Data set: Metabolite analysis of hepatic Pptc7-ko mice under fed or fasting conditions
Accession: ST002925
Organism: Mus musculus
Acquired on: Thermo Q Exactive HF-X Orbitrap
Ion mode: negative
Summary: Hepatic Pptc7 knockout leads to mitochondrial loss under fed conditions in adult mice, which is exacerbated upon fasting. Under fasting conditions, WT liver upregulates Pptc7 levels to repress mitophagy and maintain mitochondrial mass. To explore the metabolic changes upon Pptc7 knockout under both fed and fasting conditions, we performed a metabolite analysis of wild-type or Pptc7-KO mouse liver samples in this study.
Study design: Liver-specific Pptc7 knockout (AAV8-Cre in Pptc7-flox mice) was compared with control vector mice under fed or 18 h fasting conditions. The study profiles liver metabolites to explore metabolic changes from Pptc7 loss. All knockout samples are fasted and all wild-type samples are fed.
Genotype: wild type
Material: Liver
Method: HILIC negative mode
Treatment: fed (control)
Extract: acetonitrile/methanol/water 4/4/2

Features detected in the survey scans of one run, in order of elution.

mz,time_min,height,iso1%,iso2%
94.980,1.15,3.0e6,-,-
156.000,1.15,2.3e6,-,-
131.070,1.15,2.3e6,-,-
301.104,1.15,1.8e6,17,-
186.113,1.15,1.5e6,-,-
103.956,1.15,1.2e6,-,-
208.934,1.15,1.1e6,-,-
68.013,1.15,9.4e5,-,-
356.175,1.15,8.9e5,-,-
145.013,1.15,8.8e5,-,-
277.059,1.15,8.6e5,-,-
201.113,1.15,5.6e5,-,-
147.946,1.16,3.7e6,-,-
370.869,1.16,2.6e6,-,-
173.957,1.16,2.4e6,17,-
171.011,1.16,1.1e6,-,-
166.050,1.16,9.0e5,-,-
254.906,1.16,8.6e5,-,-
278.031,1.16,7.5e5,-,-
209.045,1.16,5.2e5,-,-
248.079,1.18,2.1e6,10,-
308.100,1.18,1.4e6,-,-
91.029,1.18,1.0e6,-,-
336.910,1.19,1.3e6,-,-
198.024,1.19,1.0e6,-,-
71.013,1.19,9.0e5,-,-
376.110,1.19,5.3e5,-,-
125.899,1.19,4.0e6,-,-
167.931,1.19,1.9e6,-,-
149.944,1.19,1.8e6,-,-
242.013,1.19,1.5e6,-,-
197.031,1.19,1.2e6,-,-
206.959,1.19,1.1e6,-,-
75.008,1.19,6.4e5,-,-
534.820,1.19,5.0e5,-,-
127.896,1.20,1.2e6,-,-
169.928,1.20,6.0e5,-,-
130.930,1.22,2.4e6,-,-
221.800,1.22,5.9e5,-,-
115.003,1.23,3.6e6,-,-
129.018,1.24,4.7e6,-,-
235.953,1.24,2.6e6,-,-
146.849,1.24,6.1e5,-,-
430.835,1.25,5.6e5,-,-
128.941,1.26,1.4e6,-,-
215.837,1.26,1.3e6,-,-
217.835,1.26,6.2e5,-,-
337.039,1.27,1.0e6,20,-
414.887,1.28,1.4e6,-,-
211.021,1.28,1.0e6,-,-
313.931,1.28,8.8e5,-,-
169.017,1.28,6.9e5,-,-
333.028,1.28,6.5e5,-,-
216.830,1.28,5.7e5,-,-
85.028,1.29,9.0e5,-,-
183.033,1.29,8.1e5,-,-
105.954,1.29,5.1e5,-,-
208.856,1.30,2.0e6,-,-
199.890,1.30,1.1e6,-,-
257.045,1.30,7.4e5,-,-
284.845,1.30,6.1e5,-,-
111.956,1.30,5.4e5,-,-
201.888,1.30,5.2e5,-,-
158.870,1.30,5.0e5,-,-
210.854,1.31,1.5e6,-,-
195.935,1.31,1.1e6,-,-
173.949,1.31,7.4e5,-,-
95.933,1.31,7.0e5,-,-
292.946,1.32,4.8e6,-,-
434.861,1.32,3.8e6,26,17
311.901,1.32,2.4e6,-,-
293.891,1.32,2.1e6,-,-
594.272,1.32,1.7e6,-,-
312.898,1.32,1.7e6,16,-
474.854,1.32,1.2e6,-,-
314.873,1.32,1.0e6,-,-
599.320,1.32,9.9e5,-,-
315.927,1.32,9.3e5,-,-
494.828,1.32,8.7e5,37,-
371.868,1.32,6.8e5,-,-
516.810,1.32,6.4e5,30,-
456.843,1.32,5.6e5,-,-
233.924,1.33,4.6e6,13,-
374.894,1.33,3.3e6,21,-
234.921,1.33,3.1e6,-,-
203.997,1.33,1.2e6,-,-
392.851,1.33,7.7e5,-,-
293.945,1.33,7.4e5,-,-
95.951,1.33,6.9e5,-,-
572.806,1.33,6.5e5,43,-
152.985,1.33,5.9e5,-,-
594.788,1.33,5.4e5,-,-
85.003,1.34,1.7e6,-,-
93.008,1.34,1.1e6,-,-
210.991,1.34,6.1e5,-,-
195.953,1.36,7.4e5,-,-
213.038,1.36,6.3e5,-,-
132.928,1.37,1.0e6,-,-
512.838,1.37,6.9e5,41,-
225.796,1.37,5.2e5,-,-
148.906,1.38,1.8e6,-,-
156.998,1.38,1.5e6,-,-
596.289,1.38,1.3e6,-,-
332.884,1.38,1.1e6,-,-
79.956,1.38,9.3e5,-,-
245.118,1.38,7.0e5,-,-
597.247,1.39,5.8e5,-,-
294.942,1.39,5.3e5,-,-
132.867,1.39,2.3e6,-,-
194.012,1.40,1.3e6,-,-
294.005,1.40,1.1e6,-,-
211.801,1.40,5.8e5,-,-
142.963,1.41,1.6e6,-,-
296.980,1.41,1.1e6,-,-
80.964,1.42,1.7e6,-,-
96.959,1.42,9.3e5,-,-
223.798,1.42,8.3e5,-,-
117.055,1.45,1.6e6,-,-
142.998,1.46,1.9e6,-,-
158.938,1.46,1.4e6,-,-
136.862,1.46,7.1e5,-,-
99.008,1.47,3.1e6,-,-
173.008,1.47,2.2e6,8,-
115.039,1.47,8.8e5,-,-
175.017,1.47,7.1e5,-,-
264.000,1.47,6.0e5,-,-
131.034,1.48,1.4e6,-,-
111.008,1.48,8.4e5,-,-
129.030,1.48,6.3e5,-,-
112.987,1.49,1.0e6,-,-
294.888,1.50,1.4e6,-,-
392.905,1.50,1.2e6,-,-
172.097,1.50,1.2e6,-,-
447.134,1.50,7.5e5,23,-
227.067,1.51,3.9e6,-,-
580.293,1.51,1.6e6,33,-
287.088,1.51,1.2e6,-,-
200.989,1.51,1.2e6,-,-
229.038,1.51,8.2e5,-,-
186.973,1.51,7.4e5,-,-
213.113,1.51,5.2e5,-,-
210.007,1.51,4.7e6,6,-
117.055,1.51,2.1e6,-,-
159.029,1.51,1.6e6,-,-
233.030,1.51,1.4e6,-,-
84.950,1.52,2.5e6,-,-
101.023,1.52,1.2e6,-,-
145.050,1.52,4.9e5,-,-
150.022,1.53,7.8e5,-,-
337.039,1.54,1.2e6,14,-
223.872,1.55,9.2e5,-,-
317.902,1.56,6.1e5,-,-
159.965,1.56,5.9e5,-,-
141.020,1.58,5.9e5,-,-
214.907,1.59,2.3e6,-,-
243.899,1.59,1.2e6,-,-
401.899,1.60,4.7e6,-,-
290.063,1.60,4.6e6,9,-
583.267,1.60,3.0e6,27,5
417.873,1.60,2.7e6,-,-
250.892,1.60,2.5e6,-,-
486.876,1.60,2.3e6,-,-
599.263,1.60,2.0e6,-,-
502.850,1.60,1.7e6,-,-
597.247,1.60,1.5e6,-,-
152.918,1.60,1.4e6,-,-
214.832,1.60,1.4e6,-,-
212.834,1.60,1.2e6,-,-
668.245,1.60,1.0e6,34,-
571.854,1.60,9.7e5,-,-
587.828,1.60,8.4e5,-,-
433.846,1.60,8.2e5,-,-
178.922,1.60,7.6e5,-,-
247.917,1.60,7.2e5,-,-
518.824,1.60,6.5e5,-,-
684.243,1.60,6.0e5,-,-
245.895,1.60,5.4e5,-,-
209.949,1.61,4.4e6,11,13
124.983,1.61,3.2e6,-,-
150.920,1.61,2.9e6,-,-
203.868,1.61,2.1e6,-,-
205.867,1.61,1.9e6,-,-
332.895,1.61,1.9e6,-,-
147.962,1.61,8.9e5,-,-
162.913,1.61,7.7e5,-,-
186.905,1.62,8.1e5,-,-
159.886,1.62,6.4e5,-,-
198.904,1.63,7.3e5,-,-
600.266,1.63,6.6e5,-,-
176.923,1.65,1.7e6,-,-
134.894,1.65,8.4e5,-,-
221.874,1.66,1.4e6,-,-
185.889,1.66,1.2e6,-,-
187.887,1.66,7.9e5,-,-
317.902,1.66,6.2e5,-,-
227.067,1.67,2.8e6,9,-
159.029,1.67,9.8e5,-,-
580.293,1.67,8.0e5,33,-
287.088,1.67,8.0e5,-,-
213.043,1.68,5.0e5,-,-
151.006,1.69,2.4e6,-,-
179.034,1.69,9.9e5,-,-
227.997,1.69,6.4e5,-,-
175.024,1.69,5.2e5,-,-
216.966,1.70,7.5e5,-,-
232.961,1.70,7.5e5,-,-
329.030,1.71,1.0e6,-,-
594.272,1.71,7.1e5,-,-
208.047,1.72,2.6e6,8,-
239.997,1.72,1.2e6,-,-
225.946,1.72,7.6e5,-,-
187.061,1.72,6.3e5,-,-
141.967,1.72,5.4e5,-,-
225.967,1.73,7.0e5,-,-
245.118,1.73,5.9e5,-,-
240.864,1.73,5.8e5,-,-
95.933,1.73,5.3e5,-,-
149.944,1.74,9.3e5,-,-
238.867,1.74,7.5e5,-,-
377.091,1.75,4.3e6,19,-
132.928,1.75,9.0e5,-,-
147.946,1.75,1.9e6,-,-
129.018,1.75,1.9e6,-,-
130.930,1.76,1.9e6,-,-
337.039,1.76,1.8e6,15,-
72.992,1.79,1.5e6,-,-
172.007,1.79,1.2e6,-,-
305.023,1.79,7.9e5,-,-
173.949,1.79,7.5e5,-,-
103.956,1.79,5.7e5,-,-
157.962,1.80,1.8e6,-,-
124.001,1.80,1.5e6,-,-
132.867,1.80,1.3e6,-,-
206.959,1.80,7.9e5,-,-
149.904,1.80,5.4e5,-,-
80.964,1.81,1.6e6,-,-
241.941,1.81,1.4e6,-,-
79.956,1.83,1.3e6,-,-
154.014,1.83,5.4e5,-,-
156.835,1.83,1.4e6,-,-
134.864,1.83,6.9e5,-,-
96.959,1.83,6.3e5,-,-
100.003,1.83,5.6e5,-,-
167.996,1.84,8.4e5,-,-
367.086,1.84,5.7e5,-,-
197.012,1.84,5.5e5,-,-
72.992,1.87,1.7e6,-,-
133.050,1.87,8.6e5,-,-
220.976,1.88,6.6e5,-,-
209.045,1.88,6.6e5,-,-
204.981,1.88,6.2e5,-,-
84.950,1.92,2.8e6,-,-
393.086,1.92,1.9e6,-,-
215.023,1.92,1.0e6,-,-
91.029,1.92,8.4e5,-,-
139.998,1.92,5.5e5,-,-
597.290,1.93,8.9e5,-,-
513.526,1.93,8.4e5,-,-
515.031,1.93,6.1e5,-,-
152.001,1.94,4.6e6,-,-
145.050,1.94,9.7e5,-,-
182.012,1.94,5.4e5,-,-
91.029,1.94,9.9e5,-,-
143.070,1.94,9.8e5,-,-
131.070,1.95,3.5e6,-,-
180.033,1.95,1.8e6,-,-
517.284,1.96,1.7e6,20,-
165.055,1.96,7.8e5,-,-
596.288,1.97,2.8e6,-,-
129.055,1.97,2.4e6,-,-
84.950,1.98,3.0e6,-,-
205.035,1.98,1.6e6,-,-
599.320,1.98,1.2e6,34,-
151.039,1.98,5.9e5,-,-
151.060,2.01,2.0e6,-,-
324.185,2.01,5.7e5,-,-
197.042,2.01,1.4e6,-,-
487.306,2.01,1.1e6,32,-
530.279,2.01,8.7e5,-,-
887.559,2.01,8.4e5,-,-
209.068,2.01,5.9e5,-,-
211.047,2.01,5.1e5,-,-
385.223,2.02,1.5e6,-,-
555.272,2.02,9.5e5,-,-
286.041,2.02,5.7e5,-,-
78.918,2.02,5.1e5,-,-
129.018,2.03,2.5e6,-,-
136.990,2.03,1.2e6,-,-
371.207,2.04,5.0e5,-,-
137.986,2.05,1.9e6,-,-
145.013,2.05,1.2e6,-,-
171.102,2.05,1.0e6,-,-
113.023,2.05,7.8e5,-,-
147.065,2.05,6.4e5,-,-
885.550,2.06,3.7e6,54,-
150.001,2.06,1.7e6,-,-
857.519,2.06,9.1e5,-,-
261.134,2.06,7.5e5,-,-
501.322,2.06,5.8e5,32,-
103.003,2.06,5.7e5,-,-
157.050,2.06,5.6e5,-,-
313.129,2.06,5.4e5,-,-
200.129,2.06,5.1e5,-,-
349.202,2.07,1.5e6,19,-
129.055,2.09,4.7e6,6,-
265.148,2.09,5.9e5,-,-
407.280,2.10,1.2e6,29,-
471.311,2.11,1.6e6,-,-
188.034,2.11,5.7e5,-,-
503.268,2.11,5.5e5,35,-
155.124,2.11,5.3e5,-,-
405.264,2.14,1.9e6,27,-
472.315,2.14,5.6e5,-,-
159.065,2.14,5.1e5,-,-
194.905,2.15,5.9e5,-,-
87.008,2.17,3.0e6,-,-
118.058,2.17,1.3e6,-,-
226.144,2.18,1.1e6,-,-
281.089,2.18,6.5e5,-,-
233.152,2.19,6.6e5,-,-
129.018,2.20,2.6e6,-,-
85.003,2.20,2.1e6,-,-
134.894,2.20,9.3e5,-,-
130.956,2.20,7.4e5,-,-
210.931,2.20,5.5e5,-,-
104.017,2.21,2.1e6,-,-
233.030,2.21,1.8e6,-,-
119.994,2.21,1.2e6,-,-
279.233,2.21,5.5e5,-,-
117.928,2.22,1.8e6,-,-
111.008,2.22,1.6e6,-,-
204.066,2.22,1.2e6,-,-
129.091,2.22,6.4e5,-,-
347.171,2.22,5.5e5,-,-
126.904,2.22,5.4e5,-,-
365.233,2.22,5.2e5,-,-
118.926,2.22,5.1e5,-,-
214.913,2.22,5.1e5,-,-
294.888,2.23,4.5e6,-,-
173.008,2.23,2.5e6,-,-
738.508,2.23,2.1e6,45,-
112.987,2.23,1.8e6,-,-
392.851,2.23,1.6e6,21,17
352.858,2.23,1.5e6,26,-
294.942,2.23,1.5e6,-,-
714.508,2.23,1.3e6,51,-
436.857,2.23,1.2e6,-,-
470.828,2.23,1.1e6,46,-
723.479,2.23,1.0e6,77,-
440.105,2.23,1.0e6,-,-
619.289,2.23,9.6e5,32,-
379.252,2.23,9.2e5,-,-
387.202,2.23,9.1e5,-,-
742.540,2.23,8.2e5,43,-
541.978,2.23,7.6e5,-,-
85.028,2.23,6.9e5,-,-
647.344,2.23,6.7e5,-,-
328.964,2.23,5.3e5,-,-
571.289,2.23,5.3e5,-,-
429.198,2.23,5.1e5,-,-
574.803,2.23,5.1e5,-,-
227.022,2.24,4.1e6,-,-
766.539,2.24,3.7e6,47,15
398.131,2.24,3.5e6,16,-
174.954,2.24,3.1e6,-,-
482.011,2.24,3.0e6,28,11
129.018,2.24,2.7e6,-,-
267.108,2.24,2.2e6,-,-
119.975,2.24,2.1e6,-,-
305.000,2.24,1.9e6,-,-
326.056,2.24,1.9e6,-,-
137.035,2.24,1.9e6,-,-
572.805,2.24,1.7e6,-,-
494.828,2.24,1.6e6,40,-
351.220,2.24,1.5e6,-,-
533.186,2.24,1.4e6,28,-
101.060,2.24,1.3e6,-,-
275.930,2.24,1.3e6,-,-
361.202,2.24,1.3e6,-,-
71.013,2.24,1.2e6,-,-
199.170,2.24,1.2e6,-,-
274.880,2.24,1.2e6,-,-
790.539,2.24,1.2e6,53,-
128.071,2.24,1.1e6,-,-
788.523,2.24,1.1e6,45,-
196.064,2.24,1.0e6,-,-
379.212,2.24,9.1e5,-,-
412.825,2.24,8.7e5,-,-
522.330,2.24,8.0e5,28,-
313.898,2.24,7.9e5,-,-
834.528,2.24,7.3e5,49,-
295.887,2.24,6.6e5,-,-
227.201,2.24,6.6e5,-,-
550.360,2.24,6.6e5,-,-
244.032,2.24,6.6e5,-,-
130.086,2.24,6.6e5,-,-
231.019,2.24,6.0e5,-,-
513.838,2.24,5.8e5,-,-
192.066,2.24,5.7e5,-,-
268.155,2.24,5.7e5,-,-
